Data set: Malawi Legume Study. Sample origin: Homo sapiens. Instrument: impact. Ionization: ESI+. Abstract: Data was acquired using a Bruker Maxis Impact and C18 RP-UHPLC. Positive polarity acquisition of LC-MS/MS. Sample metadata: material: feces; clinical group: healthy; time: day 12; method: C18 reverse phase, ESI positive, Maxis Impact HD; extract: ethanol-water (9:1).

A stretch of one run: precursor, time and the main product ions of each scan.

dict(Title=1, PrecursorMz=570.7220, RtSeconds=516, Mz=np.array([570.719, 186.120, 568.561, 504.679, 300.290, 331.230, 546.791, 563.388, 80.948, 383.261, 523.202, 555.420, 331.936, 371.241]), int=np.array([100, 25, 20, 9, 8, 7, 7, 7, 6, 6, 6, 5, 5, 5]))

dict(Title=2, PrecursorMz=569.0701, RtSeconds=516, Mz=np.array([81.030, 87.045, 186.124, 552.929, 566.203, 426.376, 273.188, 352.792, 216.150, 322.201, 390.277, 433.260, 337.118, 397.821]), int=np.array([100, 91, 73, 55, 47, 42, 41, 41, 39, 39, 39, 39, 38, 38]))

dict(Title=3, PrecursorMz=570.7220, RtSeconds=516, Mz=np.array([570.717, 186.126, 568.573, 273.193, 81.030, 215.149, 283.035, 300.297, 302.224, 331.239, 121.035, 487.324, 285.852, 568.206]), int=np.array([100, 18, 10, 9, 8, 8, 6, 6, 6, 6, 5, 5, 5, 5]))

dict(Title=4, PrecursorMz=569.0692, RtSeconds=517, Mz=np.array([81.030, 117.092, 226.948, 215.146, 282.278, 186.119, 311.318, 175.133, 162.908, 247.837, 252.269, 337.098, 400.934, 248.165]), int=np.array([100, 84, 78, 66, 61, 55, 54, 46, 43, 43, 39, 39, 39, 38]))

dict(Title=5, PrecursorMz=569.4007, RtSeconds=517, Mz=np.array([186.125, 117.092, 244.165, 273.190, 362.924, 567.430, 215.149, 81.029, 226.952, 233.174, 248.168, 229.149, 380.749, 452.051]), int=np.array([100, 88, 84, 80, 60, 50, 46, 40, 40, 39, 38, 36, 34, 33]))

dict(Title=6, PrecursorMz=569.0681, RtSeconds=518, Mz=np.array([117.094, 186.127, 215.147, 81.031, 300.288, 175.132, 247.834, 282.277, 563.724, 362.930, 291.223, 566.592, 567.362, 467.258]), int=np.array([100, 88, 81, 67, 64, 60, 45, 44, 44, 43, 42, 38, 35, 33]))

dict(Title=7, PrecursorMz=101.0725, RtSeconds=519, Mz=np.array([101.070, 83.085]), int=np.array([100, 2]))

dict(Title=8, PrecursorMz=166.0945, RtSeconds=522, Mz=np.array([166.098, 124.087, 125.074, 148.087, 138.062, 81.044, 120.967, 127.053, 149.087, 81.017, 123.085, 106.066, 107.059, 126.090]), int=np.array([100, 72, 10, 3, 3, 2, 2, 2, 2, 2, 2, 2, 2, 2]))

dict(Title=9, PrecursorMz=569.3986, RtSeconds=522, Mz=np.array([186.124, 282.278, 117.087, 267.183, 352.808, 215.179, 569.392, 371.240, 291.208, 300.844, 484.348, 563.379, 226.946, 270.925]), int=np.array([100, 63, 61, 53, 51, 48, 48, 45, 42, 41, 41, 40, 39, 37]))

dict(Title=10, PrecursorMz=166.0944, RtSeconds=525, Mz=np.array([166.097, 124.087, 125.070, 125.087, 125.110, 126.067, 149.076, 148.086, 83.059, 131.983, 125.050, 124.059, 84.045, 80.947]), int=np.array([100, 62, 6, 4, 4, 3, 2, 2, 2, 2, 2, 2, 1, 1]))

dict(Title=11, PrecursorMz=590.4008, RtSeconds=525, Mz=np.array([590.399, 587.550, 588.551, 186.124, 117.091, 175.134, 233.171, 247.828, 587.420, 90.977, 267.178, 588.777, 284.819, 587.268]), int=np.array([100, 77, 40, 15, 12, 10, 9, 8, 8, 7, 7, 6, 6, 5]))

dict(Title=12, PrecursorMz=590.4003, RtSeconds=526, Mz=np.array([590.400, 587.550, 588.550, 117.090, 247.835, 588.887, 215.146, 81.031, 267.178, 248.171, 588.384, 531.986, 244.162, 184.884]), int=np.array([100, 61, 45, 12, 10, 7, 7, 6, 5, 5, 5, 4, 4, 4]))

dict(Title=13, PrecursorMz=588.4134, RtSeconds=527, Mz=np.array([186.125, 117.090, 313.202, 215.153, 585.479, 233.177, 247.827, 291.222, 175.138, 228.817, 81.020, 81.031, 185.880, 244.166]), int=np.array([100, 88, 70, 64, 54, 50, 49, 45, 44, 44, 41, 41, 38, 38]))

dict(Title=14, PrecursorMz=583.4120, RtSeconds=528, Mz=np.array([244.167, 235.961, 81.032, 247.844, 117.088, 175.137, 118.095, 184.889, 168.039, 331.217, 581.437, 302.826, 264.127, 523.300]), int=np.array([100, 78, 72, 67, 62, 62, 54, 50, 48, 47, 43, 41, 40, 40]))

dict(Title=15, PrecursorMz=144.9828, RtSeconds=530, Mz=np.array([121.966, 144.984, 131.961, 123.968, 85.038]), int=np.array([100, 18, 11, 4, 3]))

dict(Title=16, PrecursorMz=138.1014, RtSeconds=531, Mz=np.array([138.104, 111.077, 119.062, 80.950, 84.081, 98.069]), int=np.array([100, 6, 5, 5, 5, 3]))

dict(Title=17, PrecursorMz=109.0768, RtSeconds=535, Mz=np.array([109.075, 92.947]), int=np.array([100, 7]))

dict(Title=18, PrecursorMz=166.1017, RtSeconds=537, Mz=np.array([166.098, 124.087, 148.087, 125.087, 125.070, 149.075, 83.062, 84.045, 107.060, 140.087, 123.097, 163.090, 126.088, 108.057]), int=np.array([100, 50, 6, 4, 3, 2, 2, 2, 1, 1, 1, 1, 1, 1]))

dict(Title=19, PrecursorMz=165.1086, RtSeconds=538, Mz=np.array([124.087, 165.110, 148.084, 125.089, 107.058, 109.062, 125.071, 84.044, 141.062, 119.874, 124.065]), int=np.array([100, 34, 13, 10, 6, 5, 5, 3, 3, 3, 2]))

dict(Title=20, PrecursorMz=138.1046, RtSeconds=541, Mz=np.array([138.104, 116.971, 123.069]), int=np.array([100, 6, 5]))

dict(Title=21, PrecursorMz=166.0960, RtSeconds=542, Mz=np.array([166.097, 124.087, 125.088, 148.090, 125.076, 124.062, 83.062, 84.047, 123.093, 149.082, 107.063, 126.066, 149.107, 128.088]), int=np.array([100, 97, 10, 10, 7, 6, 5, 4, 4, 4, 3, 3, 2, 2]))

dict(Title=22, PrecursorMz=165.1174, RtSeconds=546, Mz=np.array([124.087, 148.087, 123.093, 84.046, 141.082, 107.060, 149.070, 83.058, 149.087, 125.078, 125.095]), int=np.array([100, 10, 7, 6, 5, 4, 4, 4, 3, 3, 3]))

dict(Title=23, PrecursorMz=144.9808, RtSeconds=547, Mz=np.array([121.966, 144.983, 131.962, 123.966]), int=np.array([100, 16, 11, 4]))

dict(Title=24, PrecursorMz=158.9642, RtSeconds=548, Mz=np.array([90.976, 80.048]), int=np.array([100, 4]))

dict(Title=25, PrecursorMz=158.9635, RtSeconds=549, Mz=np.array([90.976]), int=np.array([100]))

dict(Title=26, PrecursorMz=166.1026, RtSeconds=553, Mz=np.array([124.087, 107.062, 125.079, 148.087, 84.044, 81.040]), int=np.array([100, 10, 9, 6, 4, 2]))

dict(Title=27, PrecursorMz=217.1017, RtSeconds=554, Mz=np.array([217.104, 80.947, 90.975, 82.943, 168.126, 85.036, 158.967, 160.096, 177.106, 129.059, 148.076, 174.080, 176.099, 123.042]), int=np.array([100, 16, 5, 4, 3, 2, 2, 2, 2, 2, 2, 2, 2, 2]))

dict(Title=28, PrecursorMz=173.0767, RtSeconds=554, Mz=np.array([173.078, 130.062, 145.143, 160.100]), int=np.array([100, 25, 6, 6]))

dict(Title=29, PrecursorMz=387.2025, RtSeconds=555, Mz=np.array([387.200, 385.259, 385.180, 385.294, 216.924, 341.185, 183.072, 170.024, 384.849, 169.032, 270.120, 135.116, 255.123, 319.127]), int=np.array([100, 41, 21, 16, 13, 9, 7, 7, 7, 7, 7, 6, 6, 6]))

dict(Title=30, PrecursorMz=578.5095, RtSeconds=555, Mz=np.array([578.507, 575.431, 195.969, 184.890, 576.410, 87.044, 216.110, 576.493, 140.087, 399.947, 545.370, 229.136, 203.078, 409.173]), int=np.array([100, 26, 23, 20, 15, 11, 11, 10, 10, 10, 10, 9, 8, 8]))

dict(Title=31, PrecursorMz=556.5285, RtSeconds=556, Mz=np.array([556.537, 538.521, 553.356, 87.046, 158.966, 90.976, 553.839, 226.955, 284.293, 554.416, 252.273, 266.288, 216.925, 113.027]), int=np.array([100, 63, 59, 40, 38, 34, 34, 33, 32, 29, 24, 22, 21, 19]))

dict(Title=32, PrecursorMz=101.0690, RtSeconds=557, Mz=np.array([101.071, 83.087, 86.862]), int=np.array([100, 11, 4]))

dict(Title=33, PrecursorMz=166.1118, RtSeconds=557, Mz=np.array([124.087, 148.086, 125.074, 84.045, 125.086, 83.060, 107.059, 123.092, 149.070, 126.075, 123.078, 82.065, 122.058]), int=np.array([100, 11, 9, 7, 7, 4, 4, 4, 4, 3, 3, 3, 3]))

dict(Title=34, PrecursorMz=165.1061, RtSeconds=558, Mz=np.array([124.087, 125.083, 83.060, 107.061, 148.087, 123.093, 148.013, 84.047, 122.074]), int=np.array([100, 11, 11, 9, 9, 9, 4, 4, 3]))

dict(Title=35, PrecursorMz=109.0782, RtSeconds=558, Mz=np.array([109.076, 108.080]), int=np.array([100, 12]))

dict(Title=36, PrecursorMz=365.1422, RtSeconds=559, Mz=np.array([365.137, 90.977, 158.962, 184.890, 363.254, 226.952, 162.998, 363.217, 363.178, 231.060, 309.164, 167.075, 296.990, 195.107]), int=np.array([100, 36, 30, 20, 19, 16, 15, 12, 12, 11, 11, 10, 10, 9]))

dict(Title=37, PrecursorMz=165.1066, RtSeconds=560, Mz=np.array([124.087, 148.088, 123.088, 125.086, 120.085, 108.068, 83.054, 81.041, 126.078, 121.091, 82.015, 149.084]), int=np.array([100, 18, 7, 5, 4, 4, 3, 3, 3, 2, 2, 2]))

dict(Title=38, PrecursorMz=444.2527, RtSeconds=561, Mz=np.array([195.970, 226.954, 331.962, 170.036, 263.961, 442.279, 192.007, 104.004, 195.102, 182.962, 198.024, 308.035, 442.330, 204.918]), int=np.array([100, 96, 92, 80, 67, 67, 65, 61, 59, 55, 53, 53, 53, 51]))

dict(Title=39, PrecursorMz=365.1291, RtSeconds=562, Mz=np.array([365.133, 158.964, 226.949, 90.976, 252.876, 363.220, 198.096, 158.945, 184.883, 175.129, 363.129, 195.969, 219.020, 147.023]), int=np.array([100, 20, 18, 14, 14, 10, 8, 8, 7, 7, 6, 5, 5, 5]))

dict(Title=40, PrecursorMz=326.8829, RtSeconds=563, Mz=np.array([90.977, 158.963, 325.228, 283.149, 132.984, 137.061, 239.988, 325.126, 193.005, 289.349, 187.227, 325.281, 158.940, 258.126]), int=np.array([100, 46, 14, 11, 11, 10, 9, 9, 9, 9, 8, 8, 7, 7]))

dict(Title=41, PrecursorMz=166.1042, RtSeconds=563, Mz=np.array([124.087, 125.077, 148.088, 107.063, 84.042, 126.071, 81.043, 149.071, 124.113]), int=np.array([100, 10, 10, 6, 4, 4, 4, 3, 3]))

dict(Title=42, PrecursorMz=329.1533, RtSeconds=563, Mz=np.array([329.157, 90.978, 207.123, 158.963, 124.087, 128.955, 283.152, 149.061, 189.115, 85.063, 191.015, 123.043, 184.892, 165.094]), int=np.array([100, 40, 17, 16, 9, 8, 8, 8, 7, 7, 7, 6, 6, 5]))

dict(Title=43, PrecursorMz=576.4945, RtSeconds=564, Mz=np.array([576.490, 573.368, 574.367, 177.122, 261.161, 352.912, 337.112, 370.997, 571.662, 200.120, 470.331, 573.498, 133.086, 212.149]), int=np.array([100, 27, 23, 20, 20, 14, 12, 11, 11, 10, 10, 10, 10, 9]))

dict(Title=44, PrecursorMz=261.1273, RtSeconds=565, Mz=np.array([261.130, 126.027, 189.094, 90.980, 155.097, 259.125, 177.076, 198.042, 158.967, 203.088, 162.068, 221.113, 219.088, 215.995]), int=np.array([100, 21, 8, 8, 7, 7, 7, 6, 6, 6, 5, 5, 4, 4]))

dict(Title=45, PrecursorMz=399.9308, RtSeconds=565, Mz=np.array([184.888, 233.043, 398.259, 226.948, 158.958, 387.713, 90.976, 352.797, 195.096, 333.094, 214.107, 239.128, 397.214, 239.088]), int=np.array([100, 79, 68, 62, 53, 49, 47, 43, 41, 41, 40, 40, 40, 37]))

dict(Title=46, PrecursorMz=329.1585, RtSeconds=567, Mz=np.array([329.158, 90.975, 149.058, 327.147, 159.971, 147.053, 327.196, 183.069, 132.067, 293.172, 130.056, 152.010, 91.980, 195.970]), int=np.array([100, 52, 14, 12, 12, 8, 8, 8, 8, 8, 7, 7, 7, 6]))

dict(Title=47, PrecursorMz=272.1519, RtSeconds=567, Mz=np.array([272.150, 230.141, 148.087, 270.136, 270.291, 255.132, 134.071, 256.268, 207.096, 203.126, 214.116, 242.127, 206.133, 231.122]), int=np.array([100, 83, 37, 14, 13, 11, 9, 8, 7, 7, 7, 7, 6, 6]))

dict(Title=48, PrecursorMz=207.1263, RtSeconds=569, Mz=np.array([207.126, 165.114, 166.098, 148.085, 162.023, 125.073, 102.854, 181.136, 124.068, 167.077, 134.096, 163.111, 188.104, 165.070]), int=np.array([100, 45, 33, 23, 15, 14, 11, 11, 9, 9, 8, 8, 8, 8]))

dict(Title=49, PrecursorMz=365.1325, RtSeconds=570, Mz=np.array([365.137, 158.963, 363.247, 322.719, 195.984, 324.095, 363.183, 90.975, 326.063, 262.872, 349.254, 164.081, 99.042, 153.059]), int=np.array([100, 7, 7, 6, 6, 6, 6, 6, 5, 4, 4, 4, 4, 4]))

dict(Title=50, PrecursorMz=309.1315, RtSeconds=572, Mz=np.array([309.131, 307.152, 193.085, 307.195, 195.971, 270.279, 178.100, 101.061, 253.139, 163.098, 195.132, 290.201, 307.084, 175.005]), int=np.array([100, 16, 14, 13, 13, 12, 10, 10, 10, 9, 9, 8, 8, 8]))

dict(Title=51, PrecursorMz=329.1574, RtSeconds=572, Mz=np.array([329.157, 124.087, 313.272, 90.976, 310.320, 168.045, 108.074, 284.167, 183.064, 267.161, 149.057, 101.074, 158.967, 239.233]), int=np.array([100, 22, 19, 16, 11, 10, 10, 10, 9, 9, 8, 8, 8, 7]))

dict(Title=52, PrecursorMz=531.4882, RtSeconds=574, Mz=np.array([531.485, 226.954, 158.966, 90.976, 259.094, 367.185, 529.307, 209.077, 152.965, 115.091, 235.949, 101.055, 155.106, 482.952]), int=np.array([100, 30, 10, 7, 6, 6, 6, 5, 5, 4, 4, 4, 4, 4]))

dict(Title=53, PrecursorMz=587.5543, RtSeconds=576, Mz=np.array([587.548, 494.888, 584.380, 218.933, 368.948, 585.415, 425.850, 384.188, 101.089, 399.233, 585.514, 201.057, 418.352, 163.006]), int=np.array([100, 8, 7, 6, 6, 5, 5, 5, 5, 5, 4, 4, 4, 4]))

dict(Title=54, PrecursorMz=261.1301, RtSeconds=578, Mz=np.array([261.133, 90.977, 218.165, 107.968, 180.123, 217.114]), int=np.array([100, 16, 5, 5, 5, 4]))

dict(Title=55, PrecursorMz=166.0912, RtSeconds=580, Mz=np.array([124.087, 125.079, 148.089, 135.087, 127.033, 137.097, 107.061, 126.090]), int=np.array([100, 14, 4, 2, 2, 2, 2, 2]))

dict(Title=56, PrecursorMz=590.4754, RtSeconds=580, Mz=np.array([587.555, 588.542, 235.965, 587.480, 226.956, 258.169, 216.930, 587.419, 525.173, 588.881, 195.963, 392.172, 588.389, 158.972]), int=np.array([100, 52, 11, 11, 10, 10, 9, 9, 8, 8, 8, 8, 7, 7]))

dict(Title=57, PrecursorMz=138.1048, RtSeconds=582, Mz=np.array([138.102, 121.078, 83.063, 122.087]), int=np.array([100, 11, 7, 4]))

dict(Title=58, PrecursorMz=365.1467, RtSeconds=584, Mz=np.array([158.962, 226.953, 363.175, 90.978, 363.148, 363.235, 184.887, 123.043, 200.121, 298.986, 275.159, 193.082, 87.973, 161.016]), int=np.array([100, 53, 44, 39, 32, 25, 25, 18, 18, 18, 18, 16, 16, 16]))

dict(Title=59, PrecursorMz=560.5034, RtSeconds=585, Mz=np.array([560.503, 226.956, 558.440, 158.966, 557.281, 515.319, 177.089, 184.076, 270.988, 317.881, 557.385, 373.238, 402.300, 223.060]), int=np.array([100, 2, 2, 2, 1, 1, 1, 1, 1, 1, 1, 1, 1, 1]))

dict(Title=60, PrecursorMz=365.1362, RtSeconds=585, Mz=np.array([365.137, 90.977, 158.966, 226.950, 363.176, 363.250, 184.884, 310.151, 297.995, 183.062, 181.079, 348.250, 195.962, 363.139]), int=np.array([100, 27, 26, 22, 8, 8, 6, 6, 6, 6, 5, 5, 5, 5]))

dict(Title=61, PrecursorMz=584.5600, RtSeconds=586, Mz=np.array([584.555, 582.369, 582.872, 298.309, 566.555, 263.955, 494.894, 399.929, 299.314, 582.301, 583.001, 233.030, 567.546, 351.176]), int=np.array([100, 90, 78, 35, 35, 28, 20, 19, 18, 17, 17, 17, 15, 15]))

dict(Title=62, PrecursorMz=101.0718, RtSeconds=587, Mz=np.array([101.071, 83.084]), int=np.array([100, 12]))

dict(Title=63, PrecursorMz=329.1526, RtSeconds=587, Mz=np.array([329.157, 90.975, 327.187, 158.964, 105.003, 327.389, 135.083, 95.047, 327.148, 256.125, 125.012, 159.004, 174.013, 196.974]), int=np.array([100, 21, 14, 12, 11, 8, 6, 6, 6, 6, 6, 6, 5, 5]))

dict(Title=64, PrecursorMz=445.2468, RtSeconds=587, Mz=np.array([445.240, 443.335, 90.976, 443.226, 399.238, 443.266, 195.974, 256.039, 125.055, 277.143, 438.439, 162.996, 173.992, 104.999]), int=np.array([100, 76, 20, 17, 15, 12, 10, 8, 7, 7, 7, 7, 6, 6]))

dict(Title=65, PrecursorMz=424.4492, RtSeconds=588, Mz=np.array([424.450, 90.977, 191.017, 267.119, 127.148, 99.114, 123.078, 203.060, 328.218, 422.246, 101.060, 201.101, 251.127, 246.036]), int=np.array([100, 16, 14, 13, 11, 11, 11, 11, 11, 10, 10, 10, 9, 9]))

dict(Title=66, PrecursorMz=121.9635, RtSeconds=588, Mz=np.array([121.965, 105.076]), int=np.array([100, 7]))

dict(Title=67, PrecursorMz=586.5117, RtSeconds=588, Mz=np.array([586.520, 583.386, 494.902, 566.555, 195.966, 282.286, 337.102, 392.834, 495.902, 305.233, 487.363, 227.016, 450.233, 523.364]), int=np.array([100, 95, 86, 72, 48, 45, 41, 41, 40, 39, 39, 38, 38, 38]))

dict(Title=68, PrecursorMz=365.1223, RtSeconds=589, Mz=np.array([90.977, 226.947, 363.216, 227.952, 158.964, 186.043, 303.233, 161.995, 162.997, 303.146, 80.958, 213.980, 323.186, 293.096]), int=np.array([100, 91, 28, 22, 21, 19, 17, 17, 17, 16, 15, 15, 14, 13]))

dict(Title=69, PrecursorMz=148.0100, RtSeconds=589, Mz=np.array([123.965, 133.961, 112.074, 124.051, 107.074, 123.918, 80.941, 105.949, 80.932, 125.971, 108.056, 146.127]), int=np.array([100, 8, 5, 5, 4, 4, 4, 4, 4, 3, 3, 3]))

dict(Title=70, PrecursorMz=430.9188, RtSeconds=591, Mz=np.array([226.952, 429.282, 158.961, 428.312, 90.977, 429.321, 429.246, 181.082, 220.969, 365.132, 255.769, 276.981, 207.108, 215.902]), int=np.array([100, 27, 20, 15, 14, 14, 13, 8, 7, 7, 7, 7, 7, 6]))

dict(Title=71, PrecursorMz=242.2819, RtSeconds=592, Mz=np.array([242.285, 107.969, 113.060, 125.035, 140.109, 133.078, 201.081, 166.100, 186.097, 223.067, 200.115, 160.089, 185.094, 85.101]), int=np.array([100, 10, 7, 7, 7, 6, 6, 6, 6, 6, 6, 5, 5, 5]))

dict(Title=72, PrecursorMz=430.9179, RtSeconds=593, Mz=np.array([226.951, 429.282, 90.979, 428.306, 158.961, 135.007, 303.955, 175.096, 199.049, 294.883, 318.936, 158.938, 321.128, 361.230]), int=np.array([100, 84, 40, 35, 26, 16, 13, 9, 9, 8, 8, 8, 8, 8]))

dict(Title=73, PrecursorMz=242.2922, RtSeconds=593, Mz=np.array([195.973, 107.965, 198.094, 173.988, 175.955, 213.985, 130.968, 203.148, 90.976, 182.060, 135.091, 174.991, 214.109]), int=np.array([100, 93, 56, 54, 53, 42, 41, 41, 39, 39, 34, 31, 29]))

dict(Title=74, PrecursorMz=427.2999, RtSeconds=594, Mz=np.array([427.306, 226.951, 90.976, 425.476, 317.022, 195.096, 425.005, 158.964, 295.113, 190.019, 335.185, 105.005, 177.090, 256.070]), int=np.array([100, 26, 19, 12, 12, 12, 12, 12, 10, 10, 9, 9, 8, 8]))

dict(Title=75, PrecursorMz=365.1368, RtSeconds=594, Mz=np.array([365.138, 158.967, 226.954, 90.977, 295.126, 363.147, 295.898, 192.075, 309.133, 195.089, 198.092, 228.965, 233.216, 322.974]), int=np.array([100, 19, 15, 12, 7, 7, 4, 4, 4, 4, 3, 3, 3, 3]))

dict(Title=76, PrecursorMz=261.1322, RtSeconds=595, Mz=np.array([261.130, 126.030, 90.979, 158.964, 213.017, 259.163, 245.164, 91.979, 148.004, 192.026, 234.092, 219.989, 125.977, 160.966]), int=np.array([100, 22, 18, 11, 7, 6, 6, 5, 4, 4, 4, 3, 3, 3]))

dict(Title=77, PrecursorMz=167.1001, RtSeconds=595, Mz=np.array([124.088, 125.074, 150.065, 84.047, 151.020, 151.092, 109.079, 125.104, 148.074, 126.089, 85.036, 80.946]), int=np.array([100, 7, 7, 7, 5, 4, 3, 3, 3, 3, 3, 2]))

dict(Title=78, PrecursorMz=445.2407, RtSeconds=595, Mz=np.array([445.238, 443.333, 443.226, 443.265, 399.242, 153.092, 226.959, 331.943, 400.239, 442.387, 195.979, 389.161, 255.124, 375.895]), int=np.array([100, 53, 16, 13, 12, 6, 5, 5, 5, 5, 5, 5, 4, 4]))

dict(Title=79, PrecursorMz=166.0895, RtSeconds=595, Mz=np.array([124.087, 148.089, 107.059, 84.045, 149.090, 76.068, 108.042, 125.077, 83.060, 151.013, 80.948, 108.064]), int=np.array([100, 18, 10, 10, 5, 5, 3, 3, 3, 3, 2, 2]))

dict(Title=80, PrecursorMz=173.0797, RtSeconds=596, Mz=np.array([173.078, 130.063, 131.060, 87.977, 141.077, 88.086, 113.033, 133.075, 157.076]), int=np.array([100, 12, 6, 5, 4, 4, 4, 3, 3]))

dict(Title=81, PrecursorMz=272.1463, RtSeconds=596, Mz=np.array([230.139, 270.279, 270.323, 148.091, 149.080, 231.145, 148.069, 232.073, 187.090, 230.110, 137.083, 213.112, 232.122, 254.135]), int=np.array([100, 37, 34, 20, 18, 14, 12, 12, 12, 11, 11, 10, 10, 10]))

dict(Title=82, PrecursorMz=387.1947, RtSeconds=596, Mz=np.array([385.256, 385.292, 385.183, 169.032, 341.193, 90.978, 216.923, 233.021, 303.062, 311.153, 384.268, 385.440, 155.071, 317.207]), int=np.array([100, 60, 50, 46, 39, 37, 26, 22, 21, 21, 20, 20, 19, 18]))

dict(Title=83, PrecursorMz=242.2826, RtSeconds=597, Mz=np.array([152.963, 203.089, 85.100, 195.969, 88.977, 91.057, 106.952, 175.997, 90.977, 161.085, 199.073, 86.995, 144.058, 97.064]), int=np.array([100, 98, 93, 80, 48, 48, 45, 43, 42, 40, 38, 33, 28, 27]))

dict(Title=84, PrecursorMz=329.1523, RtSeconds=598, Mz=np.array([329.157, 90.977, 207.123, 137.052, 293.188, 158.962, 215.995, 87.980, 233.025, 190.909, 255.116, 105.004, 152.077, 181.084]), int=np.array([100, 21, 16, 6, 6, 5, 5, 5, 5, 5, 5, 5, 4, 4]))

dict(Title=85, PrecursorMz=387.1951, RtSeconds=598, Mz=np.array([387.200, 385.263, 197.083, 320.882, 184.029, 317.219, 341.188, 183.060, 191.002, 260.927, 346.249, 255.117, 177.083, 251.092]), int=np.array([100, 29, 12, 10, 9, 8, 7, 7, 7, 7, 7, 6, 6, 6]))

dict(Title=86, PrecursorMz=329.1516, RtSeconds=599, Mz=np.array([90.976, 158.961, 207.125, 327.138, 183.061, 281.130, 195.973, 240.145, 248.147, 180.087, 314.030, 90.951, 191.017, 255.093]), int=np.array([100, 50, 35, 28, 23, 19, 18, 18, 17, 16, 16, 14, 14, 14]))

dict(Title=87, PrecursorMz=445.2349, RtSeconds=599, Mz=np.array([445.241, 443.330, 443.240, 443.269, 400.240, 397.930, 255.124, 332.003, 332.205, 247.120, 295.914, 83.051, 443.180, 213.057]), int=np.array([100, 43, 16, 16, 8, 7, 7, 7, 7, 6, 6, 6, 5, 5]))

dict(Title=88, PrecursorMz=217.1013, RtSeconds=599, Mz=np.array([217.104, 80.948, 90.973, 82.945, 120.082, 80.934, 175.094, 150.052, 174.105, 160.086, 177.087]), int=np.array([100, 11, 9, 4, 4, 4, 4, 3, 3, 3, 2]))

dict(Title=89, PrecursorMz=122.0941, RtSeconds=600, Mz=np.array([122.094, 121.967, 122.072]), int=np.array([100, 68, 36]))

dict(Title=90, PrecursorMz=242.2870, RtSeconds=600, Mz=np.array([242.285, 90.979, 195.976, 106.951, 85.103, 158.969, 223.127, 215.060, 160.073, 223.854, 173.019, 213.981, 172.974]), int=np.array([100, 13, 10, 8, 8, 8, 8, 7, 7, 6, 6, 5, 5]))

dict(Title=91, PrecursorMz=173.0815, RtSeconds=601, Mz=np.array([173.078, 87.983, 130.060, 133.073, 106.951]), int=np.array([100, 11, 9, 7, 5]))
